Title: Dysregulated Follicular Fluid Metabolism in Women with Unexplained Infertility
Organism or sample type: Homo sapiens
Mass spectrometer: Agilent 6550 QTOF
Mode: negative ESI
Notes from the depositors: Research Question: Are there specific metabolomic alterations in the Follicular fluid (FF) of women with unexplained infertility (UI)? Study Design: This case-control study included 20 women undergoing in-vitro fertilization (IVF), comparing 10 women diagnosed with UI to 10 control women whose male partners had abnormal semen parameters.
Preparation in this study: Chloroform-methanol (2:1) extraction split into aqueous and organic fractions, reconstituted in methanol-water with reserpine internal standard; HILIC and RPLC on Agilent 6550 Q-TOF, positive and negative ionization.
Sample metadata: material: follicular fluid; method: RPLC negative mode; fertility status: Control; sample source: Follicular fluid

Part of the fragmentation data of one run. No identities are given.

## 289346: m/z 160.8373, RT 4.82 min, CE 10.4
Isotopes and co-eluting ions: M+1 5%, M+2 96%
#mass/charge Height
119.005 100.00
118.887 69.57
143.868 45.15
129.862 14.09
122.993 12.96

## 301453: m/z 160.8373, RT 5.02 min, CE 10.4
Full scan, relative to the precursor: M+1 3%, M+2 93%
#mass/charge Height
160.836 100.00
121.982 20.83
118.019 17.43
143.858 14.45
117.008 11.58
116.927 11.55

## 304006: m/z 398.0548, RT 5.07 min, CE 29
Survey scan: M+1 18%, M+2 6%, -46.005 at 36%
#mass/charge Height
182.024 100.00
114.019 13.33
183.027 13.07

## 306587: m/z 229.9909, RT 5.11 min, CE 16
#mass/charge Height
161.009 100.00
229.989 69.58
162.019 59.91
209.986 31.13
115.027 29.37
147.015 24.41
141.001 18.24
178.991 16.13
178.014 15.64
146.995 14.23
161.981 13.77
209.956 13.27
186.868 12.25
161.992 10.49
181.994 10.27
114.017 10.16
178.001 10.13
187.861 9.88
185.849 9.78
163.970 9.76
190.067 9.53
185.017 7.27
162.972 6.84
164.975 6.57
188.094 6.56
210.991 6.48
211.936 5.42
119.010 5.15
169.848 5.09
146.860 5.05
178.964 5.01
163.003 4.97
133.873 4.97
185.870 4.77
211.972 4.67
140.955 4.60

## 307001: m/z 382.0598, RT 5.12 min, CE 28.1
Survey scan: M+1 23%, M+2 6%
#mass/charge Height
229.991 100.00
161.010 11.75
209.984 11.05
162.021 8.43
230.992 7.92
231.989 5.45

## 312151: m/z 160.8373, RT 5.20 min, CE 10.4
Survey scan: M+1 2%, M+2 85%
#mass/charge Height
160.838 100.00
113.011 42.92
140.999 41.70
143.829 33.40
141.981 27.59
101.909 26.03
114.009 23.38
124.973 22.19
120.951 21.00
118.027 20.75
145.051 19.35
125.847 5.67
116.917 2.93

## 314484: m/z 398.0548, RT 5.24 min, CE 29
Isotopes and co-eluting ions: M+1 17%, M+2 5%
#mass/charge Height
182.025 100.00
183.028 14.56
114.020 6.48

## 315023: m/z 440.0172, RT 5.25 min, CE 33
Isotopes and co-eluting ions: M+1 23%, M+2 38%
#mass/charge Height
229.990 100.00
230.990 7.07
209.986 5.34
231.989 5.09

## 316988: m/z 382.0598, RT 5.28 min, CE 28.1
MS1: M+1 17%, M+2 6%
#mass/charge Height
229.990 100.00
161.011 16.17
230.995 14.81
162.018 13.10
209.984 10.47
178.985 5.69
161.987 5.35
231.988 4.69

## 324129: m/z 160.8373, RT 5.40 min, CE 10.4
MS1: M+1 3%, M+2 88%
#mass/charge Height
160.837 100.00
113.012 55.96
114.022 24.04
142.999 16.72
140.991 16.32
125.870 13.54
116.927 10.09
112.994 7.14
117.045 6.97

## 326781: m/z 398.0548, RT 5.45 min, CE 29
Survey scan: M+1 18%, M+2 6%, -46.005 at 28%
#mass/charge Height
182.024 100.00
114.018 11.00
183.028 8.51

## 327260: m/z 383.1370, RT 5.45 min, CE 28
#mass/charge Height
230.988 100.00
229.993 72.51
231.986 48.99
231.966 34.27
164.961 21.44
162.018 20.37
146.863 18.27
161.991 14.95
344.970 14.50
248.983 14.14
222.969 13.90
135.008 13.76
231.940 13.41
166.986 12.00
256.980 11.87
229.968 11.70
156.990 11.24
114.005 11.06
163.026 10.20
211.983 9.98
162.994 9.98
164.827 9.48
160.978 9.43
282.948 9.27
210.989 9.09
209.985 9.01
355.157 8.67
216.980 8.61
114.059 8.53
287.977 8.37
184.998 7.75
161.013 7.74
163.979 7.63
253.070 7.48
351.969 7.47
233.012 7.06

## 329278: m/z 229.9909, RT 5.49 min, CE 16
#mass/charge Height
161.009 100.00
162.016 62.55
209.989 58.01
178.015 42.16
209.960 30.74
140.958 29.54
187.841 25.59
211.941 25.12
210.980 24.44
178.984 23.82
185.869 23.49
123.000 22.38
115.025 21.80
161.985 20.73
196.901 19.47
136.886 18.99
185.838 18.97
211.831 18.96
182.003 18.68
196.832 17.13
184.824 15.67
162.976 14.73
187.865 14.11
175.108 13.40
149.884 13.17
193.873 13.16
147.012 12.89
116.992 12.08
182.022 11.60
134.982 11.55
126.998 11.35
141.857 10.48
114.021 10.19
190.963 9.19
160.819 8.69
184.875 8.36

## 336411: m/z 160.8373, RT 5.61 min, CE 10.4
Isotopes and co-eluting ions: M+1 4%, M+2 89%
#mass/charge Height
160.836 100.00
143.021 26.51
143.863 23.66
142.005 16.64
121.008 15.04
126.924 6.04

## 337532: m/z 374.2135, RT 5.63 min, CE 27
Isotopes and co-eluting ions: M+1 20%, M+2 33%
#mass/charge Height
316.952 100.00
297.999 61.52
182.962 59.42
104.975 59.23
248.989 58.30
112.983 55.03
226.012 53.42
128.981 51.22
187.953 49.56
296.992 48.66
303.995 47.90
193.151 46.19
180.999 45.21
208.977 44.85
240.984 44.46
258.927 41.65
271.991 40.60
227.991 37.84
224.962 37.79
140.982 37.23
214.974 36.87
239.090 36.69
215.011 36.33
356.957 35.82
357.968 34.99
153.077 34.91
252.944 34.06
179.058 33.25
113.984 33.06
161.044 32.62
214.992 32.62
173.958 32.54
135.001 32.23
276.964 32.23
316.920 32.06
278.961 31.98

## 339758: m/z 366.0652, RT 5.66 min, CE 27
#mass/charge Height
213.995 100.00
215.002 15.58
162.994 13.29
193.989 7.77
215.985 6.48
287.161 5.81
173.990 5.05
214.984 4.89
288.987 4.50

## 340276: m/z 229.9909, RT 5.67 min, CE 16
#mass/charge Height
161.010 100.00
229.993 66.70
161.989 41.70
141.005 24.57
185.872 23.32
209.985 20.80
163.019 16.88
187.863 16.04
163.984 15.64
152.965 13.16
103.023 12.68
211.979 11.93
140.961 9.63
210.989 9.50
211.851 9.41
211.998 8.63
178.989 8.31
196.895 8.31
150.888 8.25
203.007 7.99
166.852 7.92
186.854 7.81
211.831 7.73
146.991 7.45
183.003 6.65
166.979 6.45
132.840 6.30
113.008 6.24
213.818 6.04
186.871 5.99
193.874 5.99
156.931 5.97
163.123 5.73
173.091 5.69
210.959 5.44
116.986 5.35

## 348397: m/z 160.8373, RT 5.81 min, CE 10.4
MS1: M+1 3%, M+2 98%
#mass/charge Height
160.838 100.00
106.037 58.30
112.002 44.85
118.990 19.53
116.899 18.87
117.925 15.20

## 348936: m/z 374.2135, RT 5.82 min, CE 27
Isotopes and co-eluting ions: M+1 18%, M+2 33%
#mass/charge Height
208.142 100.00
214.984 97.02
266.983 89.99
146.980 88.38
182.995 77.59
240.969 71.09
162.836 70.12
266.956 67.43
288.917 66.55
258.995 62.40
331.072 60.89
276.987 60.55
154.974 60.50
108.985 59.52
253.026 59.47
191.081 58.54
306.961 55.71
225.140 54.25
230.986 53.52
152.995 52.78
160.822 52.44
250.993 50.54
232.980 50.39
316.982 49.46
284.971 48.36
120.993 47.78
278.984 47.49
258.966 47.27
313.132 47.22
180.986 46.31
292.980 44.48
288.846 44.36
230.964 43.92
217.931 43.82
127.063 43.41
289.029 42.58

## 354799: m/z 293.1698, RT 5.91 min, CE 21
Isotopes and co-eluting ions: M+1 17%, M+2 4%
#mass/charge Height
136.086 100.00
193.155 93.95
237.087 70.21
192.109 45.26
194.158 14.86
249.182 14.18
137.090 11.93
237.051 11.08
193.123 11.07
266.975 10.83
220.142 9.84
221.151 9.44
120.933 9.31
194.142 9.11
252.988 7.69
228.984 7.37
250.177 7.35
227.029 7.21
202.956 6.99
237.123 6.58
156.983 6.57
272.957 6.27
130.979 6.06
234.927 6.05
293.170 5.74
181.904 5.66
238.074 5.49
194.123 5.18
214.984 5.12
140.994 5.08
112.979 4.94
242.911 4.74
236.942 4.72
265.995 4.64
244.972 4.53
257.867 4.47

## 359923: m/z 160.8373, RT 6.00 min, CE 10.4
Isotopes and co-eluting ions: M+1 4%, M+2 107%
#mass/charge Height
160.837 100.00
125.870 17.09
142.963 9.83
119.012 6.98

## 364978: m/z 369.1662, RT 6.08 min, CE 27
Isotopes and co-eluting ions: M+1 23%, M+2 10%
#mass/charge Height
369.167 100.00
154.979 6.49
244.980 4.84
216.987 4.51
312.196 4.17
266.980 3.90
177.995 3.66
214.976 3.57
268.985 3.54
332.969 3.38
266.933 3.27
196.999 3.18
112.927 3.16
135.117 3.16
178.990 3.16
304.982 3.03
354.043 2.82
290.933 2.78
309.912 2.73
263.949 2.55
284.884 2.52
236.963 2.50
191.101 2.43
198.869 2.41
127.977 2.38
291.212 2.33
166.975 2.28
348.970 2.23
264.982 2.18
272.169 2.08
240.983 1.98
257.017 1.96
161.934 1.88
242.971 1.85
138.997 1.83
253.864 1.82

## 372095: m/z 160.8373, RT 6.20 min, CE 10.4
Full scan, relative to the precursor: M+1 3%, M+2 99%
#mass/charge Height
160.838 100.00
116.921 19.02
142.958 13.55
118.021 7.89

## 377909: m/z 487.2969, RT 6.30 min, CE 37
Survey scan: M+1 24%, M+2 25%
#mass/charge Height
143.038 100.00
177.030 75.15
297.131 37.72
170.875 36.30
369.159 32.47
294.968 29.88
296.989 27.42
302.979 27.10
160.838 25.37
303.984 24.98
144.026 22.45
112.972 22.38
113.053 20.89
347.196 17.82
173.070 17.65
278.977 16.41
160.048 16.05
238.995 15.42
370.150 14.44
113.022 14.37
367.159 14.25
163.916 14.06
147.079 13.88
131.043 13.82
302.947 13.65
216.983 13.50
232.991 13.45
313.144 13.21
427.279 13.11
113.009 13.02
177.001 13.02
268.990 12.88
261.145 12.87
131.028 12.70
329.231 12.48
179.023 12.40

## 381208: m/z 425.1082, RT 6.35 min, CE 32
#mass/charge Height
367.150 100.00
369.164 58.54
368.151 20.62
370.169 12.22
367.080 5.40
370.118 5.25
272.957 4.27

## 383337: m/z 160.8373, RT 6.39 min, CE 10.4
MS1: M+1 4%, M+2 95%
#mass/charge Height
160.839 100.00
127.866 41.60
118.024 41.50
143.863 27.88
157.839 3.20

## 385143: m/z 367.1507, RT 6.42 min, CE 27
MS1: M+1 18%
#mass/charge Height
367.150 100.00
307.190 3.73
254.976 3.59
224.982 3.03
212.820 2.80
213.985 2.58
134.902 2.53
125.082 2.49
209.154 2.43
206.056 2.41
205.000 1.99
241.989 1.94
287.167 1.86
284.989 1.83
297.089 1.72
321.019 1.51
237.065 1.49
164.206 1.40
268.979 1.39
156.948 1.35
324.964 0.99
272.991 0.94
297.212 0.81
113.003 0.79
234.994 0.78
290.977 0.75
148.977 0.75
155.803 0.74
227.036 0.71
234.952 0.60
170.217 0.60
261.951 0.53
255.960 0.50

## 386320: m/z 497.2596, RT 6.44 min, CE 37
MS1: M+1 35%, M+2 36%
#mass/charge Height
345.199 100.00
166.990 88.82
413.268 76.95
285.181 68.80
290.977 65.28
142.989 63.09
451.309 61.23
414.265 55.81
113.022 55.22
383.249 53.76
229.984 53.08
357.202 52.78
292.920 50.20
150.034 49.95
151.106 48.90
264.984 46.48
238.988 45.87
302.972 45.63
358.204 45.02
312.228 44.26
216.986 43.09
224.988 41.89
413.190 41.89
115.075 41.48
300.145 41.41
172.872 40.92
162.013 40.21
290.939 39.94
112.984 39.60
368.129 39.60
316.976 39.43
462.796 38.72
316.995 38.11
268.174 36.87
310.113 36.13
276.984 36.01

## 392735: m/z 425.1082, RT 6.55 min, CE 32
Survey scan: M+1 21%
#mass/charge Height
367.150 100.00
369.164 87.70
368.152 30.15
370.168 19.30
146.987 5.51
318.973 4.84
216.983 4.29

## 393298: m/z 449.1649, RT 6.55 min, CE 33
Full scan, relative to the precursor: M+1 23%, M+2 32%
#mass/charge Height
234.991 100.00
260.988 99.85
121.061 94.43
242.966 92.48
227.197 87.11
273.976 80.76
284.989 80.71
306.978 78.71
158.935 78.22
266.999 76.51
117.926 75.10
164.994 74.32
266.955 73.97
304.989 69.92
290.981 69.43
101.053 66.50
240.964 66.50
308.948 64.11
186.994 62.01
175.055 60.25
240.987 58.30
122.980 57.47
292.969 52.69
156.961 52.34
344.000 50.93
144.997 50.59
282.961 50.39
202.987 50.34
278.966 49.10
130.991 48.73
164.965 46.80
265.003 46.44
112.033 46.19
316.964 45.95
265.961 45.43
114.987 44.87

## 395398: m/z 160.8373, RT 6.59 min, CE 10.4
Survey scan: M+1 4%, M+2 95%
#mass/charge Height
160.837 100.00
145.878 31.76
142.916 24.74
142.987 18.57
117.952 8.53
143.863 7.84

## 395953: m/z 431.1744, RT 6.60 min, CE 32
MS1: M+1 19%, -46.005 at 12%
#mass/charge Height
240.987 100.00
410.967 99.12
347.198 91.11
371.178 88.96
367.151 83.06
215.006 78.96
302.980 76.71
125.093 75.05
148.998 73.97
152.982 72.12
306.973 69.14
108.988 66.31
347.176 56.69
152.995 49.29
328.975 48.24
290.981 47.44
162.836 46.75
323.005 46.34
322.987 43.36
278.955 42.90
254.958 42.43
351.140 41.82
310.967 41.80
280.983 41.04
193.031 40.67
112.972 40.21
372.990 38.87
347.146 38.18
264.984 37.26
113.020 36.91
250.984 36.35
244.962 36.21
294.974 36.21
151.955 35.89
246.000 35.52
226.065 34.86

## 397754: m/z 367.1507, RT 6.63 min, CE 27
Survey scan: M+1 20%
#mass/charge Height
367.150 100.00
282.972 6.08
207.005 4.62
292.974 4.30
308.925 4.11
215.961 3.74
224.979 3.34
286.124 3.13
157.975 3.10
259.081 2.63
270.979 2.27
221.000 2.21
272.957 2.06
278.926 2.06
331.198 2.05
198.982 1.43
252.984 1.32
305.009 1.28
244.978 1.11
232.986 0.94
364.677 0.77

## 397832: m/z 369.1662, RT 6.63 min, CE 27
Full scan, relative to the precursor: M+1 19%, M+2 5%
#mass/charge Height
369.164 100.00
166.988 2.19
328.972 1.95
266.983 1.79
205.157 1.63
210.986 1.57
108.974 1.44
282.985 1.44
164.130 1.35
134.977 1.34
307.129 1.21
304.971 1.20
253.842 1.20
170.983 1.13
288.963 1.09
264.979 1.07
287.139 0.78
312.951 0.75
162.120 0.73
255.987 0.50

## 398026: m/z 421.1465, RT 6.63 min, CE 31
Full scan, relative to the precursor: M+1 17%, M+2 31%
#mass/charge Height
367.151 100.00
294.962 22.24
280.971 21.47
316.976 18.86
367.121 16.80
333.967 15.22
311.974 14.69
334.148 14.45
361.015 13.78
278.984 13.66
313.009 13.61
385.157 13.33
297.004 12.85
354.938 12.76
340.963 12.73
189.122 12.38
112.979 11.97
353.986 11.94
258.820 11.79
148.992 11.02
266.971 10.93
362.983 10.58
208.997 10.21
264.985 9.84
179.914 9.83
278.951 9.72
367.082 9.59
204.990 9.23
291.980 9.17
293.240 9.16
342.975 9.12
237.982 9.07
310.985 8.97
228.975 8.70
240.983 8.44
287.017 8.28

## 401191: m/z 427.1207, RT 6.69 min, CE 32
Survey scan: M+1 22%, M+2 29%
#mass/charge Height
369.165 100.00
370.165 25.07
367.149 10.13
371.166 7.60
368.150 6.93
369.072 5.16
368.972 4.03

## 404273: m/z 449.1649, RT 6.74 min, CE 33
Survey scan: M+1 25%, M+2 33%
#mass/charge Height
266.997 100.00
373.259 76.81
198.998 64.70
177.016 53.81
324.982 51.66
278.939 48.83
278.973 48.68
371.035 47.24
211.036 45.51
255.001 45.48
175.108 42.38
287.005 42.16
353.022 41.43
362.963 39.77
328.973 38.99
295.004 37.72
267.986 37.62
107.077 37.57
154.970 37.30
315.189 37.18
314.980 37.08
259.005 37.01
223.131 34.28
282.970 34.20
286.967 33.89
369.970 33.62
304.972 33.42
318.951 33.42
312.158 33.40
130.984 33.28
265.127 33.15
292.976 33.15
248.983 32.67
348.960 32.67
213.009 32.06
244.983 32.01

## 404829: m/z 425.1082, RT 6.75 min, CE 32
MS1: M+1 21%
#mass/charge Height
369.166 100.00
367.151 50.54
370.168 18.95
368.155 16.94
368.102 4.29

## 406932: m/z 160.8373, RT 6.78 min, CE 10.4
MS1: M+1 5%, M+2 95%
#mass/charge Height
160.838 100.00
114.983 55.27
142.971 54.93
118.016 36.94
140.991 26.83
100.924 23.45
116.926 16.49
143.888 13.61
117.011 13.34
143.867 12.51

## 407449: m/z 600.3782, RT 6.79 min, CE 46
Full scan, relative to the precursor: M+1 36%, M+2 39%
#mass/charge Height
369.173 100.00
202.971 93.31
211.036 87.74
318.006 83.69
266.978 76.66
290.981 67.09
184.988 64.79
401.965 64.36
186.997 57.32
329.021 56.15
367.142 55.91
347.977 55.08
374.039 54.49
105.052 53.37
238.074 52.34
144.863 48.29
363.006 48.27
414.952 47.31
447.007 46.24
386.994 45.12
112.980 45.09
545.229 43.36
422.984 42.80
301.002 42.72
138.924 42.55
113.058 40.77
452.960 40.28
378.957 39.87
266.994 39.75
268.999 38.57
367.095 38.40
262.989 37.38
113.963 36.87
286.969 36.87
316.976 36.50
275.097 35.67
